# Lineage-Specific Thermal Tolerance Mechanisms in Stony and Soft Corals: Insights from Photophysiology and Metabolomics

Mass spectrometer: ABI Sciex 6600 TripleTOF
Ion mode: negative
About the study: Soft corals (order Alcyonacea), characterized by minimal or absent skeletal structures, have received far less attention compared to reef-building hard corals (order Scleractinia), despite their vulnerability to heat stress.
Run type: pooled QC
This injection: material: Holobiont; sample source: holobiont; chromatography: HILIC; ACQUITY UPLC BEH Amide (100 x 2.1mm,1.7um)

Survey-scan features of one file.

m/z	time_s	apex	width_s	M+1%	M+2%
656.231	69	2.1e6	8	-	-
244.083	69	1.9e6	9	-	-
94.005	69	1.5e6	9	-	-
189.067	69	1.4e6	5	-	-
217.072	69	1.4e6	9	-	-
729.325	69	1.3e6	13	-	-
348.084	69	1.2e6	7	-	-
163.051	69	1.1e6	11	-	-
89.014	69	6.2e6	9	-	-
839.497	69	5.5e6	9	64	-
140.035	69	4.0e6	18	-	-
101.320	69	3.9e6	5	-	-
833.545	69	3.7e6	8	-	-
811.563	69	3.7e6	8	-	-
552.284	69	2.7e6	13	-	-
241.072	69	2.5e6	12	-	-
116.926	69	2.2e6	6	-	-
207.041	69	1.7e6	13	-	-
323.089	69	1.7e6	14	-	-
892.312	69	1.6e6	9	-	-
127.974	69	1.6e6	28	-	-
178.051	69	1.4e6	20	-	-
169.087	69	1.4e6	7	-	-
113.036	69	1.3e6	8	-	-
366.131	69	1.3e6	7	-	-
103.015	70	1.2e7	12	-	-
248.080	70	1.1e7	14	-	-
261.062	70	5.2e6	11	-	-
813.483	70	3.9e6	10	-	-
155.035	70	2.9e6	11	-	-
165.092	70	2.7e6	11	-	-
289.047	70	2.4e6	7	-	-
223.134	70	2.3e6	9	-	-
267.099	70	2.2e6	10	-	-
223.073	70	2.2e6	71	-	-
136.943	70	2.0e6	12	-	-
123.020	70	1.8e6	7	-	-
118.927	70	1.7e6	16	-	-
463.319	70	1.6e6	5	-	-
80.014	70	1.4e6	8	-	-
